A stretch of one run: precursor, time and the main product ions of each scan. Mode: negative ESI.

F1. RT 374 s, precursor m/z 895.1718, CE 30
<peaks>
[102.1068,302]
[140.9955,290]
[190.0714,262]
[419.2761,277]
[469.0496,569]
[489.0620,302]
[509.0610,859]
[529.0681,741]
[549.0732,660]
[569.0886,460]
[589.0858,296]
[609.0909,631]
[629.0975,1000]
[649.1080,854]
[659.1977,297]
</peaks>

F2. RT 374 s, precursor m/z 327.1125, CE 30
<peaks>
[79.8759,824]
[108.0036,1000]
[281.2848,986]
[308.6714,851]
</peaks>

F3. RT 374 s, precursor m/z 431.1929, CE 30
<peaks>
[162.9170,148]
[177.9039,99]
[178.9117,249]
[413.1835,153]
[431.1936,1000]
</peaks>

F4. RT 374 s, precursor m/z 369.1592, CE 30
<peaks>
[56.9368,254]
[118.1132,272]
[119.1349,255]
[168.9902,412]
[323.1565,301]
[323.3322,1000]
</peaks>

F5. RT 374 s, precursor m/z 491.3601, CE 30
<peaks>
[433.2638,1000]
[434.2660,132]
</peaks>

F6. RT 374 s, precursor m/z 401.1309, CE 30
<peaks>
[251.0240,51]
[269.0342,1000]
[270.0354,58]
</peaks>

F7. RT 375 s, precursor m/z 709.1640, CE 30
<peaks>
[85.0676,167]
[149.0497,188]
[278.8932,160]
[283.3563,154]
[325.7202,183]
[343.0565,250]
[344.0581,195]
[363.0605,306]
[383.0721,343]
[403.0756,514]
[404.0785,207]
[423.0831,345]
[424.0882,368]
[443.0870,1000]
[444.0959,349]
[463.0956,562]
[464.0977,401]
[521.1202,184]
[523.1140,668]
[524.1197,468]
[541.2545,368]
[583.3096,183]
</peaks>

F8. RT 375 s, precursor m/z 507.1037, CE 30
<peaks>
[329.0005,52]
[383.9390,30]
[461.0336,23]
[461.0986,1000]
[462.0976,151]
</peaks>

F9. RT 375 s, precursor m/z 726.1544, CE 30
<peaks>
[89.9813,77]
[277.2159,95]
[279.2328,313]
[281.2488,1000]
[363.9326,105]
[462.2982,120]
[594.4784,94]
[646.4832,124]
[680.6251,119]
</peaks>

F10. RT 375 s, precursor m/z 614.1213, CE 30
<peaks>
[146.1443,1000]
[322.2125,944]
[508.8842,938]
</peaks>

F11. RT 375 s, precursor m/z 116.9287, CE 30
<peaks>
[99.9260,20]
[116.9288,1000]
</peaks>

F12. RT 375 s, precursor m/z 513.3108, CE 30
<peaks>
[57.0352,28]
[92.9946,19]
[110.1321,19]
[286.2431,19]
[304.3129,18]
[434.6573,20]
[513.3110,1000]
</peaks>

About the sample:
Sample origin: Chryseobacterium timonianum
Acquired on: Thermo Orbitrap Exploris 120
Group: psychrophile
Treatment: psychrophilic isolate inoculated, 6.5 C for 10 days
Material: sterilized milk culture
Method: negative ion mode
Strain: isolate G5
Sample: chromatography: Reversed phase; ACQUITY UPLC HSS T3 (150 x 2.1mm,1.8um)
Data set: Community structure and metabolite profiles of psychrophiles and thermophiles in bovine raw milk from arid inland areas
